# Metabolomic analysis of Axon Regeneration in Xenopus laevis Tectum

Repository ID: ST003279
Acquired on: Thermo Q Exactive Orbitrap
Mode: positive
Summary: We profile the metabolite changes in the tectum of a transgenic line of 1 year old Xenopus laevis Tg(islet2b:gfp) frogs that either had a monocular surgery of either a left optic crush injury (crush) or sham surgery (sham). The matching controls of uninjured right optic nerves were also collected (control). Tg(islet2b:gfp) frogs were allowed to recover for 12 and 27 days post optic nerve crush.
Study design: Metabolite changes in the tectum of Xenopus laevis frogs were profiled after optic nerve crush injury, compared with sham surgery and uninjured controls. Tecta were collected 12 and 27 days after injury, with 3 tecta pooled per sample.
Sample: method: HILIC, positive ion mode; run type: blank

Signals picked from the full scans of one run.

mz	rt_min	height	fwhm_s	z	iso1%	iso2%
127.1226	1.66	1.2e5	9	-	-	-
101.1074	1.66	1.2e5	4	-	-	-
571.2986	1.66	1.1e5	4	-	-	-
146.0183	1.66	1.1e5	4	-	-	-
516.3875	1.66	1.0e5	4	-	-	-
91.0543	1.66	1.0e5	9	-	-	-
437.2339	1.66	1.0e5	4	-	-	-
387.0854	1.66	1.0e5	4	-	-	-
330.3140	1.66	1.0e5	4	-	-	-
233.0775	1.66	9.9e4	9	-	-	-
268.2106	1.66	9.9e4	4	-	-	-
155.1438	1.66	9.1e4	9	-	-	-
258.2779	1.66	9.1e4	9	1	11	-
71.0819	1.66	9.1e4	4	-	-	-
497.2338	1.66	8.7e4	4	-	-	-
465.2595	1.66	8.6e4	5	-	-	-
272.2935	1.66	8.5e4	5	-	-	-
374.3400	1.66	8.3e4	6	1	33	-
581.3635	1.66	8.3e4	4	-	-	-
786.4731	1.66	8.0e4	5	-	-	-
255.1556	1.66	8.0e4	6	-	-	-
615.3243	1.66	7.8e4	4	1	32	-
280.2988	1.66	7.8e4	5	-	-	-
405.0516	1.66	7.6e4	4	-	-	-
302.2830	1.66	7.5e4	6	-	-	-
495.0884	1.66	7.5e4	4	-	-	-
336.2727	1.66	7.5e4	8	-	-	-
258.3054	1.66	7.4e4	5	-	-	-
659.3504	1.66	7.3e4	4	-	-	-
218.1071	1.66	7.2e4	5	-	-	-
729.4150	1.66	7.2e4	5	-	-	-
428.3351	1.66	7.2e4	8	-	-	-
405.2594	1.66	7.2e4	4	-	-	-
188.1637	1.66	7.1e4	8	-	-	-
550.3482	1.66	7.1e4	5	-	-	-
228.2312	1.66	7.0e4	9	-	-	-
752.5126	1.66	6.5e4	4	-	-	-
436.3979	1.66	6.5e4	5	-	-	-
155.1536	1.66	6.4e4	9	-	-	-
439.2203	1.66	6.4e4	5	-	-	-
389.2492	1.66	6.4e4	4	-	-	-
462.2957	1.66	6.1e4	8	1	48	-
763.3761	1.66	6.1e4	7	-	-	-
499.3946	1.66	6.0e4	4	-	-	-
254.2831	1.66	6.0e4	6	-	-	-
560.4135	1.66	5.8e4	4	-	-	-
416.2836	1.66	5.8e4	5	-	-	-
481.2600	1.66	5.8e4	4	-	-	-
368.2876	1.66	5.8e4	4	-	-	-
479.0934	1.66	5.8e4	5	-	-	-
347.1291	1.66	5.7e4	5	-	-	-
313.2914	1.66	5.5e4	5	-	-	-
334.2856	1.66	5.5e4	6	-	-	-
460.3096	1.66	5.3e4	5	-	-	-
200.2001	1.66	5.3e4	5	-	-	-
482.4032	1.66	5.0e4	5	-	-	-
174.1482	1.66	4.8e4	5	-	-	-
625.3897	1.66	4.8e4	5	-	-	-
186.1844	1.66	4.7e4	9	-	-	-
242.2467	1.66	4.7e4	6	-	-	-
193.1805	1.66	4.5e4	8	-	-	-
474.2898	1.66	4.5e4	4	-	-	-
209.2004	1.66	4.2e4	5	-	-	-
389.1759	1.66	4.2e4	6	-	-	-
613.3689	1.66	4.2e4	6	-	-	-
303.1402	1.66	4.2e4	5	-	-	-
217.1037	1.72	4.9e5	9	-	-	-
280.0954	1.72	3.5e5	9	-	-	-
118.1224	1.72	2.6e5	9	-	-	-
132.1013	1.72	2.5e5	4	-	-	-
111.0915	1.72	2.3e5	9	-	-	-
130.1586	1.72	1.8e5	9	-	-	-
116.1067	1.72	1.5e5	4	-	-	-
284.3225	1.72	1.5e5	3	-	-	-
144.9814	1.72	1.4e5	4	-	-	-
119.1176	1.72	1.3e5	9	-	-	-
153.1379	1.72	1.2e5	9	-	-	-
147.1202	1.72	1.1e5	4	-	-	-
251.1841	1.72	9.4e4	9	-	-	-
114.1275	1.72	9.1e4	9	-	-	-
239.1477	1.72	7.4e4	9	-	-	-
114.1105	1.72	7.4e4	9	-	-	-
158.1533	1.72	7.0e4	9	-	-	-
160.1324	1.72	6.9e4	4	-	-	-
129.1381	1.72	6.4e4	4	-	-	-
172.1688	1.72	5.6e4	9	-	-	-
284.3401	1.72	5.5e4	4	-	-	-
121.9741	1.72	4.9e4	9	-	-	-
144.1377	1.72	4.4e4	9	-	-	-
100.1121	1.73	3.2e5	8	-	-	-
87.0999	1.73	3.0e5	4	-	-	-
102.1277	1.73	2.9e5	4	-	-	-
103.0947	1.73	2.2e5	4	-	-	-
95.0604	1.73	2.2e5	4	-	-	-
123.0787	1.73	1.7e5	4	-	-	-
104.1083	1.73	1.5e5	3	-	-	-
104.1090	1.73	1.2e5	7	-	-	-
97.0761	1.73	1.2e5	4	-	-	-
94.0652	1.73	1.2e5	5	-	-	-
90.9767	1.73	9.8e4	3	-	-	-
104.9921	1.73	8.5e4	3	-	-	-
105.1039	1.73	6.9e4	4	-	-	-
108.0806	1.73	6.8e4	3	-	-	-
708.4860	1.81	8.5e4	12	-	-	-
472.3610	1.81	5.7e4	12	1	31	-
113.1071	1.82	4.9e5	5	-	-	-
284.3380	1.82	7.9e4	12	-	-	-
242.2831	1.82	6.6e4	12	-	-	-
79.9901	1.84	2.9e5	3	-	-	-
69.0452	1.84	1.1e5	6	-	-	-
533.3854	1.84	9.6e4	11	1	16	-
478.2907	1.84	9.6e4	13	-	-	-
354.1469	1.84	8.8e4	12	1	15	-
523.3203	1.84	6.3e4	12	-	-	-
371.0905	1.84	6.0e4	12	-	-	-
656.3909	1.84	5.5e4	12	1	50	-
270.3141	1.84	5.0e4	13	-	-	-
571.2982	1.84	4.5e4	12	-	-	-
338.2592	1.87	4.3e4	12	1	24	-
100.1121	1.89	4.5e5	3	1	5	-
111.0915	1.89	2.1e5	12	-	-	-
123.0788	1.89	1.8e5	3	-	-	-
103.0947	1.89	1.8e5	3	-	-	-
95.0605	1.89	1.7e5	3	-	-	-
90.9768	1.89	1.6e5	3	-	-	-
81.0450	1.89	1.4e5	9	-	-	-
104.1084	1.89	1.3e5	4	-	-	-
97.0761	1.89	1.3e5	3	-	-	-
104.1086	1.89	1.1e5	8	-	-	-
94.0652	1.89	1.0e5	6	-	-	-
101.1074	1.89	8.2e4	3	-	-	-
89.1156	1.89	6.7e4	7	-	-	-
108.0806	1.89	5.7e4	4	-	-	-
90.0915	1.89	4.3e4	9	-	-	-
675.3240	1.89	4.2e4	11	-	-	-
368.4233	1.90	5.5e4	12	1	37	-
527.2721	1.90	5.1e4	12	1	37	-
537.3372	1.90	4.8e4	11	1	32	-
344.2262	1.91	4.3e5	12	1	15	-
318.2907	1.91	3.8e5	13	1	19	26
388.2522	1.91	3.6e5	12	1	21	-
300.2002	1.91	3.3e5	13	1	12	-
324.1497	1.91	3.3e5	4	1	21	-
576.4079	1.91	3.2e5	12	1	31	7
532.3819	1.91	3.2e5	12	-	-	-
360.3606	1.91	3.1e5	12	1	24	-
353.1436	1.91	2.9e5	12	-	-	-
566.3428	1.91	2.9e5	12	1	28	27
432.2783	1.91	2.8e5	11	1	19	-
610.3689	1.91	2.7e5	12	1	35	33
620.4340	1.91	2.5e5	12	1	32	-
488.3558	1.91	2.2e5	12	1	26	-
256.1742	1.91	2.2e5	13	1	14	-
654.3948	1.91	2.1e5	12	1	33	-
522.3168	1.91	1.9e5	11	-	-	-
664.4599	1.91	1.7e5	11	1	30	8
476.3043	1.91	1.5e5	12	1	19	-
698.4209	1.91	1.4e5	12	1	43	30
328.2313	1.91	1.4e5	12	1	17	-
349.1816	1.91	1.3e5	12	1	18	-
308.2417	1.91	1.2e5	9	1	14	-
444.3298	1.91	1.1e5	13	1	27	-
256.2622	1.91	9.8e4	12	-	-	-
393.2075	1.91	9.3e4	12	1	16	-
313.3197	1.91	9.0e4	13	1	22	-
285.2887	1.91	8.5e4	12	-	-	-
372.2574	1.91	7.9e4	11	1	22	-
87.0919	1.91	7.7e4	8	-	-	-
493.3112	1.91	7.5e4	11	-	-	-
437.2337	1.91	7.2e4	11	-	-	-
742.4469	1.91	7.1e4	12	-	-	-
348.3244	1.91	6.4e4	12	1	21	23
520.3304	1.91	6.1e4	12	-	-	-
524.3139	1.91	5.5e4	12	1	25	-
366.2904	1.91	5.2e4	12	-	-	-
786.4729	1.91	5.1e4	11	1	37	-
416.2835	1.91	5.1e4	9	-	-	-
506.3221	1.91	4.9e4	11	1	27	-
516.3871	1.91	4.6e4	10	-	-	-
115.1228	1.91	4.4e4	9	-	-	-
240.1794	1.93	2.0e5	12	-	-	-
296.2418	1.93	7.5e4	8	-	-	-
250.2002	1.93	6.9e4	12	-	-	-
258.2779	1.93	5.9e4	12	-	-	-
336.2727	1.93	5.4e4	11	-	-	-
222.1690	1.93	5.2e4	12	-	-	-
233.2002	1.96	4.4e5	12	1	14	-
263.0876	1.96	4.2e5	12	1	18	-
139.1224	1.96	4.1e5	12	1	6	-
282.3142	1.96	4.0e5	8	1	19	-
217.1037	1.96	3.8e5	7	-	-	-
118.0860	1.96	3.3e5	4	1	4	7
141.1380	1.96	3.0e5	12	1	6	-
273.1659	1.96	2.6e5	8	1	11	-
118.1224	1.96	2.5e5	8	-	-	-
261.1296	1.96	2.4e5	11	1	8	-
228.2676	1.96	2.4e5	12	1	15	-
305.1555	1.96	2.4e5	12	-	-	-
130.1586	1.96	2.3e5	12	1	7	-
132.1014	1.96	2.2e5	4	-	-	-
337.1447	1.96	1.8e5	11	1	20	-
346.3087	1.96	1.6e5	12	-	-	-
90.9768	1.96	1.6e5	4	-	-	-
203.1745	1.96	1.5e5	4	1	12	-
195.1218	1.96	1.4e5	8	-	-	-
277.1127	1.96	1.3e5	12	1	16	-
116.1068	1.96	1.3e5	7	-	-	-
144.9815	1.96	1.2e5	5	-	-	-
318.2776	1.96	1.2e5	12	-	-	-
251.1841	1.96	1.1e5	7	-	-	-
104.9922	1.96	1.1e5	4	-	-	-
215.1244	1.96	1.1e5	8	-	-	-
212.1483	1.96	1.1e5	13	-	-	-
208.1170	1.96	1.0e5	12	-	-	-
239.1477	1.96	1.0e5	8	-	-	-
119.1176	1.96	1.0e5	4	-	-	-
153.1380	1.96	1.0e5	11	-	-	-
195.1484	1.96	9.7e4	11	-	-	-
270.2779	1.96	9.7e4	12	1	15	11
127.1226	1.96	9.5e4	11	-	-	-
114.1275	1.96	8.8e4	13	-	-	-
321.1293	1.96	8.8e4	5	-	-	-
365.1554	1.96	8.4e4	11	-	-	-
296.2932	1.96	8.4e4	11	-	-	-
312.2881	1.96	8.1e4	12	-	-	-
313.1970	1.96	8.0e4	11	-	-	-
147.1202	1.96	8.0e4	4	-	-	-
114.1105	1.96	7.8e4	4	-	-	-
277.1036	1.96	7.0e4	4	-	-	-
409.1813	1.96	6.9e4	7	-	-	-
331.2074	1.96	6.9e4	12	-	-	-
233.0775	1.96	6.9e4	7	-	-	-
158.1533	1.96	6.7e4	9	-	-	-
155.1172	1.96	6.4e4	7	-	-	-
587.2719	1.96	6.2e4	11	-	-	-
168.1569	1.96	6.2e4	5	-	-	-
129.1382	1.96	6.0e4	7	-	-	-
291.2148	1.96	6.0e4	4	-	-	-
597.3371	1.96	5.8e4	11	1	33	-
631.2980	1.96	5.5e4	11	1	49	37
155.1438	1.96	5.4e4	4	-	-	-
255.1554	1.96	5.4e4	7	-	-	-
146.9797	1.96	5.3e4	5	-	-	-
160.1325	1.96	5.3e4	5	-	-	-
148.0961	1.96	5.2e4	10	-	-	-
301.0736	1.96	5.2e4	4	-	-	-
641.3631	1.96	5.0e4	11	1	34	-
228.2312	1.96	4.9e4	11	-	-	-
91.0543	1.96	4.9e4	12	-	-	-
186.1843	1.96	4.6e4	4	-	-	-
122.0961	1.96	4.6e4	11	-	-	-
172.1688	1.96	4.4e4	7	-	-	-
155.1536	1.96	4.4e4	11	-	-	-
509.2852	1.96	4.3e4	11	1	31	-
453.2074	1.96	4.2e4	11	-	-	-
79.9900	1.97	1.8e5	3	-	-	-
125.1069	2.02	3.9e5	4	-	-	-
139.1223	2.02	2.9e5	4	-	-	-
282.3142	2.06	4.3e5	7	1	20	3
280.0953	2.06	2.9e5	7	-	-	-
132.1014	2.06	2.2e5	5	1	6	-
144.9815	2.06	1.8e5	5	-	-	-
203.1745	2.06	1.7e5	6	-	-	-
215.1244	2.06	1.7e5	5	1	8	-
116.1068	2.06	1.5e5	6	-	-	-
195.1218	2.06	1.4e5	7	-	-	-
119.1176	2.06	1.2e5	6	-	-	-
132.0027	2.06	1.2e5	5	-	-	-
173.0777	2.06	1.1e5	5	-	-	-
233.0775	2.06	9.8e4	5	-	-	-
114.1105	2.06	9.4e4	5	-	-	-
296.2932	2.06	9.2e4	7	-	-	-
147.1202	2.06	8.5e4	7	-	-	-
277.1036	2.06	7.9e4	7	-	-	-
155.1438	2.06	7.6e4	5	-	-	-
146.9797	2.06	7.1e4	5	-	-	-
146.0182	2.06	7.0e4	5	-	-	-
301.0736	2.06	6.7e4	5	-	-	-
148.0961	2.06	5.6e4	7	-	-	-
156.0414	2.06	5.3e4	6	-	-	-
121.9740	2.06	5.1e4	5	-	-	-
172.9790	2.06	5.1e4	7	-	-	-
122.0961	2.06	4.7e4	7	-	-	-
251.1841	2.08	8.7e4	7	-	-	-
87.1000	2.10	3.6e5	4	-	-	-
81.0450	2.10	2.5e5	4	-	-	-
95.0605	2.10	2.5e5	4	-	-	-
123.0787	2.10	1.9e5	4	-	-	-
90.9768	2.10	1.8e5	6	-	-	-
97.0761	2.10	1.7e5	4	-	-	-
69.0452	2.10	1.7e5	4	-	-	-
104.9922	2.10	1.0e5	7	-	-	-
101.1074	2.10	8.7e4	4	-	-	-
108.0806	2.10	6.6e4	10	-	-	-
82.0528	2.10	6.0e4	7	-	-	-
97.0397	2.10	5.4e4	6	-	-	-
90.0915	2.10	5.1e4	8	-	-	-
85.0763	2.10	4.7e4	6	-	-	-
106.0650	2.10	4.3e4	8	-	-	-
95.0604	2.15	2.5e5	3	-	-	-
123.0787	2.15	1.8e5	3	-	-	-
97.0761	2.15	1.7e5	3	-	-	-
372.2574	2.17	1.7e5	4	-	-	-
393.2075	2.17	1.5e5	10	1	19	-
416.2835	2.17	1.3e5	3	-	-	-
568.3395	2.17	9.2e4	23	-	-	-
516.3871	2.17	8.4e4	9	-	-	-
433.2815	2.17	7.5e4	20	-	-	-
550.3481	2.17	6.5e4	5	-	-	-
460.3094	2.17	6.3e4	3	-	-	-
571.2982	2.17	6.1e4	4	1	26	30
560.4132	2.17	5.7e4	9	-	-	-
477.3078	2.17	5.1e4	4	-	-	-
69.0452	2.27	2.4e5	10	-	-	-
172.9789	2.30	7.3e4	8	-	-	-
206.1013	2.30	5.3e4	8	-	-	-
118.0860	2.31	4.9e5	7	-	-	-
318.2905	2.31	4.8e5	8	1	19	28
141.1379	2.31	4.8e5	8	1	8	-
388.2520	2.31	4.1e5	9	1	16	-
95.0604	2.31	4.0e5	6	-	-	-
118.1224	2.31	4.0e5	7	1	6	-
111.0915	2.31	3.7e5	7	1	5	-
353.1435	2.31	3.7e5	8	1	29	-
305.1554	2.31	3.6e5	8	1	12	-
130.1585	2.31	3.6e5	8	1	9	-
228.2675	2.31	3.5e5	8	1	16	-
132.1014	2.31	3.3e5	7	-	-	-
196.2051	2.31	3.3e5	9	1	10	-
123.0787	2.31	2.9e5	7	-	-	-
532.3818	2.31	2.9e5	21	1	30	-
182.1895	2.31	2.9e5	8	1	11	-
576.4077	2.31	2.9e5	9	1	33	6
195.1218	2.31	2.8e5	9	-	-	-
97.0761	2.31	2.8e5	6	-	-	-
81.0450	2.31	2.7e5	9	-	-	-
610.3687	2.31	2.7e5	22	1	31	25
203.1745	2.31	2.6e5	8	1	10	-
328.2312	2.31	2.6e5	8	1	14	-
432.2781	2.31	2.5e5	12	-	-	-
566.3426	2.31	2.5e5	10	1	30	-
620.4337	2.31	2.3e5	10	1	33	7
488.3556	2.31	2.3e5	12	1	30	-
277.1126	2.31	2.2e5	8	1	17	-
90.9768	2.31	2.2e5	7	-	-	-
116.1067	2.31	2.1e5	7	-	-	-
251.1840	2.31	2.0e5	7	-	-	-
195.1483	2.31	1.9e5	8	-	-	-
314.3036	2.31	1.9e5	8	1	19	-
239.1477	2.31	1.9e5	7	-	-	-
349.1814	2.31	1.8e5	8	1	15	-
522.3166	2.31	1.8e5	10	1	30	30
654.3946	2.31	1.8e5	23	1	33	30
119.1176	2.31	1.7e5	7	-	-	-
326.3764	2.31	1.7e5	8	1	24	-
94.0652	2.31	1.6e5	5	-	-	-
127.1225	2.31	1.6e5	8	-	-	-
313.3196	2.31	1.6e5	8	1	22	-
101.1073	2.31	1.6e5	4	-	-	-
318.2776	2.31	1.6e5	8	1	20	-
285.2887	2.31	1.6e5	8	1	18	-
476.3041	2.31	1.6e5	12	-	-	-
271.2730	2.31	1.5e5	8	1	15	-
270.2778	2.31	1.5e5	7	1	21	15
153.1379	2.31	1.5e5	8	-	-	-
444.3296	2.31	1.4e5	8	1	24	-
664.4597	2.31	1.4e5	21	1	44	-
89.1156	2.31	1.3e5	6	-	-	-
155.1172	2.31	1.3e5	8	-	-	-
312.2879	2.31	1.3e5	6	1	18	-
698.4206	2.31	1.2e5	12	1	39	31
114.1275	2.31	1.2e5	8	-	-	-
299.3044	2.31	1.2e5	8	1	20	-
242.2830	2.31	1.1e5	8	1	21	-
321.1292	2.31	1.1e5	7	1	34	-
372.2572	2.31	1.1e5	7	1	18	-
296.2932	2.31	1.1e5	7	1	28	-
277.1035	2.31	1.0e5	7	-	-	-
148.0961	2.31	1.0e5	8	-	-	-
331.2073	2.31	9.9e4	8	-	-	-
708.4857	2.31	9.9e4	9	1	38	-
258.2778	2.31	9.8e4	8	1	18	-
366.2902	2.31	9.5e4	8	1	24	28
553.3108	2.31	9.4e4	7	1	27	-
129.1381	2.31	9.2e4	7	-	-	-
587.2717	2.31	9.1e4	6	1	32	41
108.0806	2.31	9.0e4	5	-	-	-
597.3368	2.31	9.0e4	7	1	41	-
160.1325	2.31	9.0e4	7	-	-	-
336.2725	2.31	8.9e4	7	-	-	-
493.3109	2.31	8.7e4	7	1	30	-
155.1437	2.31	8.5e4	7	-	-	-
631.2977	2.31	8.5e4	7	1	33	34
472.3608	2.31	8.4e4	7	1	29	-
348.3242	2.31	8.4e4	8	1	26	-
270.3140	2.31	8.1e4	8	1	19	-
520.3302	2.31	8.0e4	10	-	-	-
641.3629	2.31	7.9e4	7	1	35	-
172.1687	2.31	7.7e4	7	-	-	-
742.4467	2.31	7.7e4	9	1	39	34
